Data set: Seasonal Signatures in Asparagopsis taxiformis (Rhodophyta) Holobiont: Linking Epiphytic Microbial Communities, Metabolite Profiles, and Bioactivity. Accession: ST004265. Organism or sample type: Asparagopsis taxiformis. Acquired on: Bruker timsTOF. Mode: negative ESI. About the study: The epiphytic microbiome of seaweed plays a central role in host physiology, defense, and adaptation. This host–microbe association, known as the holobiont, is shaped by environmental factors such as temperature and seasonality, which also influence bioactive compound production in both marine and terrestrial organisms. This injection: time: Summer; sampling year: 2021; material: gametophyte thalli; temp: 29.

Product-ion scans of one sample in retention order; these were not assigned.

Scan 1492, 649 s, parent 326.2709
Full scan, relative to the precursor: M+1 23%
325.1828 (100), 325.1655 (70)

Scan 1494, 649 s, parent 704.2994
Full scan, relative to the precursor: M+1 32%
642.5772 (100), 643.5750 (60), 641.5711 (27), 644.5771 (22), 312.2937 (17), 126.9032 (14), 311.0353 (11), 327.2703 (11), 361.0060 (9)

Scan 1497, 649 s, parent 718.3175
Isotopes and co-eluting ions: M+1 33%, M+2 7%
312.2892 (100), 556.0897 (25), 126.9038 (18)

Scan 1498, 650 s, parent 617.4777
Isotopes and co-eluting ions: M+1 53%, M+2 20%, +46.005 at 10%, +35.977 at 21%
531.3727 (100), 601.4528 (82), 363.1852 (73), 617.4843 (42), 602.4507 (30), 532.3745 (30), 364.1858 (28), 570.5081 (21), 603.4485 (13), 563.3881 (8)

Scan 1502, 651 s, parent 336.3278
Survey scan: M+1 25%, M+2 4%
336.3272 (100)

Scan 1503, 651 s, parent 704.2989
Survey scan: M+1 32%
642.5745 (100), 643.5730 (78), 644.5748 (21), 641.5768 (15), 644.5557 (9)

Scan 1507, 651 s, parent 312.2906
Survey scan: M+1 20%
274.8782 (100), 264.2724 (78), 265.2750 (76), 276.8785 (76), 179.0545 (72)

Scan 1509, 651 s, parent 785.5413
253.2174 (100), 254.2206 (30), 489.3069 (21), 725.5251 (14), 531.3651 (11), 255.2214 (7), 532.3772 (6), 726.5226 (5), 126.9041 (5), 235.0837 (4)

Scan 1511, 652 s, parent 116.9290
116.9289 (100), 100.9263 (48)

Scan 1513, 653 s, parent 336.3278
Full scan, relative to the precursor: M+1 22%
336.3271 (100)

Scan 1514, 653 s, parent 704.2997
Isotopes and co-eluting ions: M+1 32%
642.5763 (100), 643.5796 (53), 641.5775 (28), 644.5759 (18), 257.2662 (10), 312.2840 (10), 521.2045 (9), 126.9025 (9), 642.4068 (9), 365.2863 (8)

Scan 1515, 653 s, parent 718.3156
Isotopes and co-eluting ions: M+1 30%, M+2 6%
312.2899 (100), 313.2944 (9), 126.9061 (9), 313.3052 (8), 171.1406 (6), 701.5281 (6), 716.6062 (5)

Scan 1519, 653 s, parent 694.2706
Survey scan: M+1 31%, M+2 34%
532.3665 (100), 533.3498 (93)

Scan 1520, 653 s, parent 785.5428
253.2180 (100), 254.2226 (16), 489.3079 (14), 490.3046 (8), 725.5197 (7), 726.5182 (5), 531.3705 (5), 116.9277 (3), 769.6356 (3), 770.6163 (3)

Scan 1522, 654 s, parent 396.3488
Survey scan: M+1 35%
336.3271 (100)

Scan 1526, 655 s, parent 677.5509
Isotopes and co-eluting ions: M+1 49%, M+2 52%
126.9064 (100)

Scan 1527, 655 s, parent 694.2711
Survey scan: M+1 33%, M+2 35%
677.4437 (100), 158.0800 (86), 126.9034 (80)

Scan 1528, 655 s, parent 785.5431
253.2182 (100), 254.2214 (24), 489.3062 (14), 725.5244 (10), 235.0824 (7), 490.3159 (7), 531.3731 (7), 305.2013 (5), 768.4439 (3), 126.9047 (3)

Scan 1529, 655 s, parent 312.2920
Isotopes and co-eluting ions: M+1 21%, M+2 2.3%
312.2938 (100), 252.3329 (41), 183.0132 (26)

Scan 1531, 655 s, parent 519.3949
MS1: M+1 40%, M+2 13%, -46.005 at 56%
473.3866 (100), 474.3868 (28), 423.4171 (5)

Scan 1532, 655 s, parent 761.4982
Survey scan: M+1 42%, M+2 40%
116.9290 (100), 161.0986 (57), 329.2890 (49), 761.4973 (44), 117.9289 (21), 227.2043 (20), 253.2193 (13), 162.1061 (11), 699.5726 (10)

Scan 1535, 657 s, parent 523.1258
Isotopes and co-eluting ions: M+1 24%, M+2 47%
475.3848 (100), 199.8304 (98), 521.1290 (46), 118.9125 (44), 523.1298 (43), 197.8334 (38)

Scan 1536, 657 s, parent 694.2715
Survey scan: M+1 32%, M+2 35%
126.9058 (100), 675.4371 (66)

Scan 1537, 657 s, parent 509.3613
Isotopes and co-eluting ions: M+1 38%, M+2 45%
363.1884 (100)

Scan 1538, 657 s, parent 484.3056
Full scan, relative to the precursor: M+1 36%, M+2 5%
312.2912 (100), 405.2457 (91), 201.0555 (84)

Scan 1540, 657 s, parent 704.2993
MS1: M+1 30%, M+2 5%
642.5763 (100), 643.5722 (60), 641.5735 (28), 312.2931 (27), 644.5763 (26), 645.5673 (12), 176.1733 (10), 702.5519 (10)

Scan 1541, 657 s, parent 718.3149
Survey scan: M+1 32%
312.2909 (100), 313.2948 (33), 578.2683 (5), 680.6226 (4), 310.2816 (4), 171.0658 (4), 534.2892 (4)

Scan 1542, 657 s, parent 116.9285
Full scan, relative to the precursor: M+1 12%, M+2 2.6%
116.9290 (100), 100.9262 (58)

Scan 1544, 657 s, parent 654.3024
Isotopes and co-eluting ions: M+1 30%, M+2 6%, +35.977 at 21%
312.2917 (100), 313.2939 (32), 484.3043 (32), 189.0194 (29), 171.0065 (14), 162.9817 (10), 145.0290 (10), 126.9051 (10), 190.0228 (7), 116.9294 (7)

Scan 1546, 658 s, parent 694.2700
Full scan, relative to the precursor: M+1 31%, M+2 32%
101.0238 (100), 126.9037 (93)

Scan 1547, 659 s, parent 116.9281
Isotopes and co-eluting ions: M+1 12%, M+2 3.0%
116.9285 (100), 100.9266 (43)

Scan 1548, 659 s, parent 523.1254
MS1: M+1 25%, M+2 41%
475.3867 (100), 199.8298 (85), 172.8400 (71), 523.1270 (61), 476.3828 (60), 126.9041 (46)

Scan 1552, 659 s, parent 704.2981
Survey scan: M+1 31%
642.5753 (100), 643.5706 (72), 312.2894 (38), 313.2927 (25), 644.5757 (22), 641.5812 (18), 228.8345 (14)

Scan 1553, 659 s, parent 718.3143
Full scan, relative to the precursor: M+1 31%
312.2906 (100), 313.2946 (28), 547.3616 (4), 314.2954 (4), 701.5358 (4), 716.5931 (3), 126.9058 (3)

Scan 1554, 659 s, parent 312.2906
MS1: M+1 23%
312.2903 (100), 311.1726 (40)

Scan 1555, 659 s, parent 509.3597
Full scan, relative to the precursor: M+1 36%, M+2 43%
126.9054 (100)

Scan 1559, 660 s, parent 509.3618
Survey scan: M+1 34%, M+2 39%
150.0579 (100), 363.1833 (94), 253.2159 (63)

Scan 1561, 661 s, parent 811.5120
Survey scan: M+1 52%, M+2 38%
811.5106 (100), 161.0987 (19)

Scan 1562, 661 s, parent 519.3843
473.3848 (100), 474.3878 (49), 475.3811 (16)

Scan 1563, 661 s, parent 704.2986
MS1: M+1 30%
642.5745 (100), 643.5786 (74), 641.5717 (29), 312.2860 (28), 644.5844 (23), 702.5420 (14), 230.1094 (11), 644.5574 (10)

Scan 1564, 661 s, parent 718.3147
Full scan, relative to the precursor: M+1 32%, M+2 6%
312.2913 (100), 313.2958 (24), 314.2936 (5), 716.5906 (3), 126.9049 (3), 598.2784 (3)

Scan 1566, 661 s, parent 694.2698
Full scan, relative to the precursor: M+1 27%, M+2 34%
126.9040 (100), 331.2823 (100)

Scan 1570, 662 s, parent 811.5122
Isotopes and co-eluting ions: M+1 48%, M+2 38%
811.5146 (100), 116.9295 (11), 227.1981 (8), 301.2186 (7), 126.9042 (7)

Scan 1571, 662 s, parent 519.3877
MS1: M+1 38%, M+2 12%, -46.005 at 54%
473.3850 (100), 474.3890 (42), 126.9058 (8), 161.1013 (7), 219.0901 (6), 475.3887 (6)

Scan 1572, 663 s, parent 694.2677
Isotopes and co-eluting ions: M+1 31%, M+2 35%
172.8355 (100), 385.2573 (95)

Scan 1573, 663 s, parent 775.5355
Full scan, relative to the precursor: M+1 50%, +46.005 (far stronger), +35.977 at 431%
301.2180 (100), 255.2347 (77), 302.2207 (39), 256.2323 (14), 491.3243 (7), 537.3038 (7), 130.9476 (6), 253.0926 (5)

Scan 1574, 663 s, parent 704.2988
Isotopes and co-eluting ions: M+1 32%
642.5743 (100), 643.5712 (69), 312.2899 (23), 644.5741 (15), 644.5646 (14), 641.5640 (14), 641.5834 (12), 645.5854 (10), 702.5464 (8)

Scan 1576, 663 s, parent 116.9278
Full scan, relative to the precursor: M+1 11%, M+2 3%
116.9290 (100), 100.9262 (43)

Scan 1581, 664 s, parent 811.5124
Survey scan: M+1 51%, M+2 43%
811.5140 (100), 126.9056 (8), 444.1480 (6)

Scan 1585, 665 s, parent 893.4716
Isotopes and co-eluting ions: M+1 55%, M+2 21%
116.9286 (100), 117.9292 (12), 114.9350 (5), 118.9296 (2)

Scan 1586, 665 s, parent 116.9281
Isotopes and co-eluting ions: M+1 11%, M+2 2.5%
116.9281 (100), 100.9256 (39), 100.0702 (4)

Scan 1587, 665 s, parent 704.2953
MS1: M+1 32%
643.5784 (100), 642.5742 (98), 312.2907 (50), 641.5758 (45), 644.5779 (35), 126.9048 (23), 702.5201 (15)

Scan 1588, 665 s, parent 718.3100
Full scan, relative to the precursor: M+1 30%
312.2915 (100), 313.2927 (23), 670.6277 (6), 716.5914 (6), 672.5865 (6), 342.2534 (5), 671.6092 (5), 680.6172 (5), 177.0913 (5)

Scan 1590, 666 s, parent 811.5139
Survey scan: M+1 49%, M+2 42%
811.5123 (100), 330.2909 (8), 116.9281 (7)

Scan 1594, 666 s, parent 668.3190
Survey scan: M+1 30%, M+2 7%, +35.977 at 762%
116.9281 (100), 533.3566 (51), 620.4847 (43), 560.3053 (40), 606.3681 (28), 312.1364 (28)

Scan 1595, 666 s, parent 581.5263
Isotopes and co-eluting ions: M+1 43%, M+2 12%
509.3690 (100)

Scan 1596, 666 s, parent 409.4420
365.2850 (100)

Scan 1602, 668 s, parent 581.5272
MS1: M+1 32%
100.9378 (100)

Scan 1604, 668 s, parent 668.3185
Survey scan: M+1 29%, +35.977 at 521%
533.3503 (100), 620.4791 (85), 126.9053 (76), 116.9282 (70), 604.4525 (56), 534.3636 (46)

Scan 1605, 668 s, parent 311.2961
311.2947 (100), 274.8767 (14)
